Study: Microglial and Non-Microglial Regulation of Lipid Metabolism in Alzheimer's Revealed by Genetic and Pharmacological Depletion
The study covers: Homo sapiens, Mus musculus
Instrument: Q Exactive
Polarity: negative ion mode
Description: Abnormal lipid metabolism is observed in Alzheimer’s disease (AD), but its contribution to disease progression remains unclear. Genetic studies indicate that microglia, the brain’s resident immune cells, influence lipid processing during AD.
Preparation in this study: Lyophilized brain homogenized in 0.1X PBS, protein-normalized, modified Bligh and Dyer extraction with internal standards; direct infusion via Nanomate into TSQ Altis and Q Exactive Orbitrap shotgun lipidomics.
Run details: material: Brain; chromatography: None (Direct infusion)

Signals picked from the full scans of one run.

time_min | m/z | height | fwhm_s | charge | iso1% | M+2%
1.35 | 565.435 | 7.5e5 | 38 | - | - | -
1.35 | 567.432 | 2.2e5 | 40 | - | - | -
1.35 | 970.914 | 1.1e5 | 20 | - | - | -
1.35 | 781.511 | 5.5e4 | 8 | - | - | -
1.35 | 969.941 | 3.8e4 | 8 | - | - | -
1.35 | 546.311 | 3.5e4 | 4 | - | - | -
1.35 | 874.648 | 3.3e4 | 4 | - | - | -
1.35 | 558.329 | 3.1e4 | 8 | - | - | -
1.35 | 685.587 | 2.9e4 | 6 | - | - | -
1.36 | 920.841 | 2.9e5 | 42 | - | - | -
1.36 | 786.521 | 2.7e5 | 11 | - | - | -
1.36 | 820.928 | 2.1e5 | 30 | - | - | -
1.36 | 720.935 | 1.3e5 | 29 | - | - | -
1.36 | 509.953 | 8.6e4 | 28 | - | - | -
1.36 | 704.941 | 7.6e4 | 10 | - | - | -
1.36 | 888.931 | 6.8e4 | 8 | - | - | -
1.36 | 604.947 | 6.5e4 | 11 | - | - | -
1.36 | 826.935 | 6.3e4 | 24 | - | - | -
1.36 | 842.928 | 6.3e4 | 10 | - | - | -
1.36 | 609.946 | 6.1e4 | 10 | - | - | -
1.36 | 538.956 | 5.5e4 | 15 | - | - | -
1.36 | 792.564 | 5.1e4 | 14 | - | - | -
1.36 | 504.954 | 4.8e4 | 11 | - | - | -
1.36 | 726.942 | 4.8e4 | 11 | - | - | -
1.36 | 809.587 | 4.7e4 | 12 | - | - | -
1.36 | 752.554 | 4.6e4 | 9 | - | - | -
1.36 | 579.444 | 4.5e4 | 16 | - | - | -
1.36 | 819.546 | 4.4e4 | 7 | - | - | -
1.36 | 738.942 | 4.0e4 | 3 | - | - | -
1.36 | 856.533 | 4.0e4 | 3 | - | - | -
1.36 | 501.963 | 3.4e4 | 6 | - | - | -
1.36 | 783.528 | 3.2e4 | 6 | - | - | -
1.37 | 559.949 | 8.1e4 | 8 | - | - | -
1.37 | 752.941 | 5.3e4 | 9 | - | - | -
1.40 | 638.948 | 3.4e4 | 14 | - | - | -
1.40 | 892.925 | 6.7e4 | 30 | - | - | -
1.40 | 577.259 | 3.9e4 | 7 | - | - | -
1.40 | 820.602 | 3.0e4 | 6 | - | - | -
1.41 | 798.555 | 1.9e5 | 3 | - | - | -
1.41 | 976.924 | 6.9e4 | 28 | - | - | -
1.41 | 770.931 | 6.4e4 | 4 | - | - | -
1.41 | 676.945 | 5.2e4 | 24 | - | - | -
1.41 | 830.623 | 3.9e4 | 3 | - | - | -
1.41 | 847.502 | 3.7e4 | 5 | - | - | -
1.42 | 986.832 | 1.4e6 | 30 | 1 | 17 | -
1.42 | 870.924 | 1.2e5 | 11 | - | - | -
1.42 | 960.930 | 1.0e5 | 10 | - | - | -
1.42 | 934.937 | 9.0e4 | 24 | - | - | -
1.42 | 659.943 | 7.3e4 | 9 | - | - | -
1.42 | 776.545 | 6.2e4 | 6 | - | - | -
1.42 | 537.265 | 5.3e4 | 26 | - | - | -
1.42 | 918.829 | 4.9e4 | 5 | - | - | -
1.42 | 709.939 | 4.1e4 | 3 | - | - | -
1.42 | 884.443 | 3.8e4 | 3 | - | - | -
1.42 | 776.494 | 3.2e4 | 10 | - | - | -
1.42 | 786.943 | 2.7e4 | 4 | - | - | -
1.43 | 780.513 | 1.3e5 | 6 | - | - | -
1.43 | 606.885 | 5.3e4 | 6 | - | - | -
1.43 | 567.442 | 5.2e4 | 10 | - | - | -
1.43 | 880.608 | 5.0e4 | 32 | - | - | -
1.43 | 576.951 | 4.4e4 | 2 | - | - | -
1.43 | 858.550 | 4.1e4 | 6 | - | - | -
1.43 | 895.576 | 3.8e4 | 8 | - | - | -
1.43 | 818.578 | 3.6e4 | 7 | - | - | -
1.50 | 586.262 | 2.7e2 | 6 | - | - | -
1.52 | 586.778 | 2.2e2 | 5 | - | - | -
1.53 | 663.210 | 2.8e2 | 5 | - | - | -
1.53 | 586.225 | 2.7e2 | 12 | 2 | 72 | -
1.54 | 586.273 | 3.0e2 | 6 | - | - | -
1.56 | 586.194 | 2.9e2 | 16 | - | - | -
1.59 | 586.168 | 3.3e2 | 20 | - | - | -
1.59 | 586.678 | 2.5e2 | 8 | - | - | -
1.60 | 663.208 | 3.1e2 | 3 | - | - | -
1.65 | 586.204 | 3.3e2 | 12 | - | - | -
1.67 | 586.245 | 2.8e2 | 3 | - | - | -
1.68 | 586.150 | 4.0e2 | 13 | - | - | -
1.68 | 586.136 | 3.4e2 | 20 | - | - | -
1.70 | 586.160 | 4.6e2 | 8 | - | - | -
1.77 | 585.588 | 2.7e2 | 5 | - | - | -
1.83 | 586.113 | 3.4e2 | 11 | 2 | 66 | -
1.83 | 586.643 | 3.0e2 | 8 | - | - | -
1.84 | 585.621 | 2.6e2 | 5 | - | - | -
1.85 | 586.078 | 2.7e2 | 6 | - | - | -
1.88 | 663.204 | 3.3e2 | 12 | - | - | -
1.92 | 586.087 | 3.6e2 | 6 | - | - | -
1.94 | 586.097 | 2.7e2 | 17 | 2 | 99 | -
1.96 | 586.643 | 2.6e2 | 5 | - | - | -
1.98 | 585.577 | 2.6e2 | 12 | - | - | -
2.05 | 585.566 | 2.9e2 | 12 | - | - | -
2.06 | 586.071 | 3.9e2 | 10 | - | - | -
2.06 | 586.585 | 2.8e2 | 11 | - | - | -
2.08 | 663.202 | 2.2e2 | 11 | - | - | -
2.09 | 586.594 | 3.0e2 | 7 | - | - | -
2.15 | 586.096 | 3.0e2 | 15 | - | - | -
2.15 | 586.621 | 2.6e2 | 7 | - | - | -
2.16 | 586.590 | 2.4e2 | 7 | - | - | -
2.19 | 586.599 | 2.9e2 | 7 | - | - | -
2.22 | 585.565 | 2.7e2 | 5 | - | - | -
2.23 | 586.573 | 2.8e2 | 4 | - | - | -
2.27 | 663.220 | 3.1e2 | 5 | - | - | -
